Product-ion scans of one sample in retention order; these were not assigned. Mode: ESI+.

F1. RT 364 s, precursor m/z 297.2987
96.0898[37],
106.0774[41],
149.1320[42],
159.8265[34],
171.1064[39],
172.0690[36],
186.9279[37],
196.0104[39],
219.1095[34],
222.9522[51],
241.2028[39],
249.1787[34],
277.2137[100],
295.2226[56]

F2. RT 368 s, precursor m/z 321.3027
105.0696[25],
145.0132[24],
149.0569[35],
161.0995[29],
181.1249[26],
189.1655[29],
193.1241[28],
240.9868[27],
277.1483[25],
286.1340[30],
303.2324[36],
304.2368[25],
319.1487[27],
319.2227[100]

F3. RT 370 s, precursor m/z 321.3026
124.1191[48],
133.1033[47],
134.0899[44],
151.1051[45],
173.1464[46],
279.0982[39],
286.9968[42],
288.1538[39],
301.2285[42],
303.2269[88],
318.6650[45],
319.1396[64],
319.2226[100],
319.3083[49]

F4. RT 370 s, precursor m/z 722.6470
143.0908[97],
177.0907[100],
226.9456[71],
247.1980[75],
248.2095[66],
297.2427[73],
315.1795[68],
343.2209[69],
345.2403[83],
353.2573[71],
379.2851[68],
380.1847[75],
556.2344[78],
627.9507[76]

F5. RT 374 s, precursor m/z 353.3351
107.0863[82],
110.9798[69],
161.1352[68],
213.1574[100],
239.1282[83],
243.2070[82],
256.2839[65],
271.0610[68],
295.0823[86],
312.3812[71],
346.9805[75],
347.8298[85],
350.7080[72],
351.0322[82]

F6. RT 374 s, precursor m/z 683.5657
134.9994[56],
156.9821[100],
193.1272[54],
232.9076[74],
235.1296[51],
336.1144[54],
353.2809[50],
375.2584[54],
392.0828[60],
420.2373[64],
468.1316[54],
480.9091[56],
492.7451[57],
681.3404[51]

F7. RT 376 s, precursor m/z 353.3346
148.1136[97],
163.1520[86],
169.0784[79],
193.1079[74],
227.0957[90],
241.1139[71],
244.2072[78],
269.1055[72],
275.2639[85],
279.2263[100],
291.1953[76],
313.1253[79],
331.1932[72],
351.1880[83]

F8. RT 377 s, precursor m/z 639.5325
149.1031[34],
172.1529[45],
206.1163[42],
281.1078[36],
293.1200[33],
336.1797[39],
341.2148[32],
351.0841[36],
359.2120[38],
363.2512[100],
372.1270[39],
523.3144[35],
604.3627[37],
619.3693[42]

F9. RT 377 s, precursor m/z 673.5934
103.9804[7],
216.1014[5],
245.1114[14],
285.1419[8],
292.0819[5],
337.2257[7],
341.2039[12],
342.2248[6],
359.2165[100],
359.2852[5],
360.2185[22],
361.2368[11],
363.2513[13],
377.2457[5]

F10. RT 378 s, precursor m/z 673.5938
151.0579[6],
165.0887[6],
231.0960[7],
231.1280[6],
245.1072[11],
246.1116[6],
341.2030[13],
359.2151[100],
360.2204[44],
361.2268[12],
363.2479[8],
369.1577[6],
397.2129[10],
445.2008[7]

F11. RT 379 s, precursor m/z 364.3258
149.1398[98],
191.0750[82],
194.1624[100],
195.0951[98],
224.0500[90],
252.1338[90],
257.1390[100],
263.2358[96],
290.2277[86],
301.2178[94],
305.1675[92],
317.2036[90],
320.2401[96],
362.6872[88]

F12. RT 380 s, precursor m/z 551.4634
173.0730[48],
197.1014[51],
200.1074[51],
225.0789[49],
239.1049[52],
257.1028[47],
274.9763[47],
337.2347[48],
373.0832[46],
425.2195[100],
466.2471[61],
510.2690[56],
532.2981[54],
542.9818[45]

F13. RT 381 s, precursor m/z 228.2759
70.8804[80],
144.1447[68],
145.9299[92],
148.9524[88],
158.9324[68],
170.1069[75],
183.0824[87],
185.9283[65],
193.0495[67],
194.1542[82],
195.1148[83],
198.1083[100],
209.0777[68],
221.0876[80]

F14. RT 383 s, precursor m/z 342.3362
175.0997[72],
217.0705[100],
217.1086[64],
225.1804[73],
263.1165[63],
264.0631[55],
265.1409[63],
271.0311[89],
275.2535[56],
287.1784[83],
321.9697[77],
327.1099[69],
335.2608[64],
340.2413[58]

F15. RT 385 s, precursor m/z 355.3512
125.0963[4],
183.0903[4],
211.0617[5],
217.0831[5],
248.0838[6],
284.2923[4],
310.6982[5],
311.2316[5],
325.2266[5],
335.1889[12],
353.1360[4],
353.2017[6],
353.2658[100],
353.7769[5]

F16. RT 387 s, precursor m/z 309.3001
77.9082[100],
130.9997[81],
149.0181[100],
166.1185[74],
195.0091[67],
221.1173[81],
226.0442[68],
227.0388[77],
227.0925[75],
264.1376[82],
268.0585[86],
288.0930[79],
291.1950[79],
307.1629[93]

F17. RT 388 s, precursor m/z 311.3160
309.2393[100]

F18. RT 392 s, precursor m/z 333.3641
96.0980[12],
149.1326[22],
151.0954[33],
171.0428[12],
183.1071[12],
207.0973[100],
219.2105[13],
229.0672[12],
254.1544[12],
263.2361[37],
282.1902[16],
312.2268[13],
331.2237[84],
331.2950[15]

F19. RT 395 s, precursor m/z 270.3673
111.0436[53],
121.0655[53],
128.0174[55],
136.9388[65],
153.1241[55],
179.1752[53],
182.1304[70],
192.9526[64],
212.0688[68],
225.0130[60],
231.1703[79],
251.2009[100],
261.2219[60],
268.0614[55]

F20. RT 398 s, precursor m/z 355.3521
353.2662[100]

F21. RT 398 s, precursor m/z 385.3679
100.9679[26],
145.0969[30],
161.1020[33],
177.1620[26],
219.0625[27],
220.1535[28],
223.1336[27],
255.1442[29],
285.0275[27],
309.2409[81],
311.2538[100],
326.8793[32],
349.2740[38],
383.2657[26]

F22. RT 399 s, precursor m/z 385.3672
113.0242[23],
118.9793[18],
135.0823[18],
147.0762[19],
165.0939[20],
174.0007[23],
175.9774[20],
191.0969[19],
203.9819[18],
309.2383[33],
310.2407[39],
311.2545[100],
339.7419[21],
343.2203[19]

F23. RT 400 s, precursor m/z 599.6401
270.3123[4],
309.2411[15],
311.2551[100],
312.2590[33]

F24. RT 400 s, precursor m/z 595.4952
309.2390[54],
311.2548[100],
312.2580[12]

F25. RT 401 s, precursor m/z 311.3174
309.2387[100]

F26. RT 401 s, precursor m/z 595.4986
247.1258[5],
288.9308[4],
309.2397[37],
310.2433[16],
311.2558[100],
312.2589[15]

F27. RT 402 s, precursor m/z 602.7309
208.0861[5],
226.9420[4],
230.1305[4],
256.8474[4],
270.3168[17],
311.1649[4],
311.2536[100],
312.2578[54],
313.2591[11],
313.3167[4],
317.1320[5]

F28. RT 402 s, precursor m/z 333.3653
113.1350[9],
125.1319[10],
133.0885[30],
140.9636[8],
145.1042[9],
145.1209[8],
151.0962[100],
152.1016[7],
157.9030[8],
193.1627[7],
272.9375[9],
289.1804[7],
299.1631[8],
331.2249[11]

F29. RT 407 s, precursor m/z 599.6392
309.2386[10],
311.2561[100],
312.2587[26]

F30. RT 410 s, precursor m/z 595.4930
309.2378[13],
311.2537[100],
312.2596[13]

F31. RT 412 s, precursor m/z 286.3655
107.0694[100],
127.1470[25],
129.0643[29],
173.1490[27],
183.0286[23],
200.9697[20],
211.0851[29],
220.9380[59],
246.8665[27],
259.0272[33],
267.0756[19],
284.3305[25]

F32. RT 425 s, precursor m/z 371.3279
169.0475[22],
182.2276[16],
195.8774[23],
239.1721[23],
247.0702[17],
281.1750[17],
283.1637[21],
283.2642[17],
319.2057[18],
330.2526[21],
339.6698[21],
345.2299[27],
369.1933[20],
369.2937[100]

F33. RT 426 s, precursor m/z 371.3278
169.0449[6],
196.1281[6],
239.1701[8],
255.1736[6],
273.1762[6],
300.2043[6],
301.2041[7],
311.2571[9],
312.2971[6],
333.2826[6],
368.2747[7],
369.2984[100],
369.3453[11],
369.3855[6]

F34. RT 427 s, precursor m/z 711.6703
164.0709[6],
173.0760[6],
288.9366[6],
311.2523[16],
355.2812[100],
356.2834[36],
357.2907[10],
376.2731[7],
420.2173[6],
424.9037[9],
427.2087[6],
429.2758[6],
564.8234[6],
575.1985[6]

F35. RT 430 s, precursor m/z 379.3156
195.1239[16],
199.9698[6],
203.1478[8],
265.1089[9],
277.2117[7],
282.2300[8],
298.1184[6],
311.2555[100],
312.2582[30],
323.7864[6],
333.3113[6],
345.3330[7],
346.1914[8],
351.2447[9]

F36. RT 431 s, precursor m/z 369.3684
95.0844[37],
163.1445[37],
177.1625[45],
207.0920[43],
217.1443[39],
229.0860[36],
261.2678[35],
275.2743[39],
311.2629[96],
319.1418[35],
330.2638[39],
345.2298[37],
362.7641[37],
367.2804[100]

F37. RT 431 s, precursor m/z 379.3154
107.0061[8],
151.0975[7],
183.2066[8],
195.1204[7],
212.8787[8],
237.1577[8],
301.1359[8],
302.1519[7],
311.2528[100],
312.2603[12],
319.1702[7],
341.2191[11],
352.2452[10],
377.2097[7]

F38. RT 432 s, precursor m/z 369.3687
107.0658[57],
121.1031[55],
123.1171[98],
125.0098[59],
163.1498[58],
165.1610[82],
234.0296[68],
250.0630[55],
257.1736[60],
289.2870[61],
305.2484[59],
311.2563[59],
350.2637[60],
367.2744[100]

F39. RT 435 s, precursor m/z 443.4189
200.1022[67],
226.9490[58],
283.1966[54],
311.2487[100],
312.7931[62],
331.0269[58],
340.1541[70],
356.2824[54],
395.2057[63],
398.2774[66],
400.9185[54],
406.9370[54],
423.2820[62],
441.7630[78]

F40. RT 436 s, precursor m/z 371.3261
129.1258[6],
149.0381[5],
169.0142[6],
201.0466[5],
257.1753[5],
263.0950[5],
309.2144[6],
311.2542[5],
327.2120[7],
329.1044[5],
354.3290[5],
368.7353[6],
368.7926[6],
369.2965[100]

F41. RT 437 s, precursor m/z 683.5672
135.0090[5],
158.9694[5],
217.0831[5],
221.1477[6],
226.9584[6],
253.1407[5],
261.8217[5],
313.9948[5],
346.9109[4],
355.1197[4],
355.2813[100],
356.2864[10],
461.2357[4],
681.2591[4]

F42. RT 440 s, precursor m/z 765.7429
97.0627[6],
158.9640[6],
226.9476[8],
253.1420[5],
311.2542[100],
312.2573[23],
313.2607[14],
355.2772[12],
402.1014[5],
477.3290[9],
492.8903[5],
525.7753[5],
560.8598[6],
571.8669[6]

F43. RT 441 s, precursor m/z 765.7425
129.9874[7],
273.1710[8],
288.9231[11],
311.2543[100],
312.2601[29],
355.2817[8],
356.1017[7],
356.2863[6],
410.2106[6],
413.2791[6],
475.1887[7],
477.3331[10],
502.7561[7],
556.3486[7]

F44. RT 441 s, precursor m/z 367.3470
135.0748[52],
139.0383[42],
147.1118[42],
149.0926[49],
159.1225[44],
208.1432[44],
209.1463[45],
215.1746[54],
233.0679[42],
311.2460[43],
321.1242[56],
326.9518[46],
365.1042[94],
365.2647[100]

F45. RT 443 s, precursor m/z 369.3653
107.0709[42],
134.0822[37],
145.0676[37],
148.0860[40],
168.0080[37],
207.0939[35],
221.2233[42],
231.7332[44],
289.2520[73],
311.2539[36],
323.7109[38],
327.1892[42],
364.9954[37],
367.2918[100]

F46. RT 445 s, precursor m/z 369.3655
139.0440[100],
165.1649[57],
180.1480[58],
189.1621[59],
228.8734[63],
235.0768[60],
257.1757[58],
265.1631[90],
282.2761[59],
290.1225[57],
311.2488[61],
337.1360[67],
351.2732[67],
367.2853[61]

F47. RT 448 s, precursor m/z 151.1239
70.8931[25],
107.0752[33],
112.9560[28],
120.0774[30],
121.0256[30],
126.9632[23],
134.0974[27],
135.1038[70],
148.9617[35],
149.0194[32],
151.1275[100]

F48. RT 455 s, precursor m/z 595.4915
156.9481[5],
178.1210[6],
226.9545[9],
281.2999[6],
305.1179[7],
311.2531[100],
312.2586[27],
398.8792[5],
453.7934[5],
474.9091[6],
525.1585[5],
547.3902[6],
576.5193[5],
592.4126[5]

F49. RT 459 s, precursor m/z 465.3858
175.8411[11],
241.0470[12],
295.0926[43],
296.0997[39],
297.1089[41],
323.1648[15],
351.1549[64],
352.1630[66],
353.1690[82],
354.1775[23],
408.2252[100],
409.2325[93],
410.2327[25],
463.3012[17]

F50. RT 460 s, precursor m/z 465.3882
225.0456[9],
241.0504[14],
295.0929[35],
296.0983[42],
297.1082[37],
298.1100[12],
334.1534[10],
351.1539[60],
352.1624[74],
353.1694[57],
354.1729[13],
408.2249[92],
409.2326[100],
410.2346[34]

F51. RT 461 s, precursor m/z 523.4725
273.1797[100],
274.1834[21]

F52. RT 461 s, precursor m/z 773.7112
165.1353[4],
196.0360[5],
273.1812[100],
274.1811[27],
291.1987[7],
329.2500[4],
465.3050[5],
536.2620[4],
771.4830[7]

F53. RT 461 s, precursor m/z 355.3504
168.9749[36],
187.0726[31],
189.0154[27],
210.1151[27],
237.1017[27],
267.1616[91],
285.1711[100],
303.1858[55],
304.1888[33],
306.7414[32],
315.2157[61],
332.2192[67],
333.2194[30],
353.2705[43]

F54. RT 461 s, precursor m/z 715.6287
273.1784[33],
274.1857[14],
295.0909[15],
297.1107[18],
351.1538[13],
352.1645[21],
353.1725[13],
354.1745[14],
408.2254[39],
409.2283[17],
465.2969[100],
465.4361[15],
466.3034[23],
698.4172[11]

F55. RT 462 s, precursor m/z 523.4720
111.1247[6],
133.1014[5],
265.1742[5],
273.1797[100],
274.1842[24],
275.1959[5],
329.1944[6],
437.3280[5],
459.2759[5],
503.3098[5],
504.3008[5],
517.4072[7],
518.4160[5],
521.2548[7]

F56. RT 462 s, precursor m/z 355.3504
98.1019[35],
221.1890[33],
233.1146[33],
267.1610[100],
285.0522[33],
285.1744[79],
286.1754[55],
303.1835[83],
314.2021[42],
331.1866[33],
332.2157[70],
333.2179[59],
340.2058[33],
353.2487[45]

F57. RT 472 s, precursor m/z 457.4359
137.1307[60],
226.9555[78],
259.2016[72],
286.0651[63],
309.3026[75],
315.2025[72],
361.1944[74],
378.3152[65],
379.2911[65],
421.3491[60],
439.3571[63],
442.3326[71],
455.2708[100],
455.3143[72]

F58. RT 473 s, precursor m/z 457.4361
123.1179[68],
135.1182[72],
177.1159[64],
185.0816[71],
203.1803[67],
233.1855[69],
243.9415[63],
273.1996[79],
389.7152[80],
423.3403[64],
431.8380[68],
452.7812[60],
455.2020[65],
455.3561[100]

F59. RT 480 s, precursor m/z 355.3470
211.2078[35],
219.1184[32],
230.8951[32],
266.1820[34],
275.2008[30],
309.8682[32],
311.2708[40],
313.3072[32],
315.1585[35],
316.1483[30],
321.2029[32],
331.2910[29],
353.2677[100],
355.3508[37]

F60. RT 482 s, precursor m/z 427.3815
167.9926[47],
195.0697[46],
219.1801[46],
226.9534[100],
242.8528[52],
247.9240[53],
267.1468[53],
288.9158[54],
291.1744[47],
311.3022[48],
347.2472[50],
385.1595[49],
410.3114[47],
425.2513[58]

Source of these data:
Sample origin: Cyanobacteria
Instrument: maXis
Preparation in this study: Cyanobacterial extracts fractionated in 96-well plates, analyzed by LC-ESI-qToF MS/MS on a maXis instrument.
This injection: method: LC-ESI-qToF MS/MS, maXis
Dataset: Cyanobacteria
Repository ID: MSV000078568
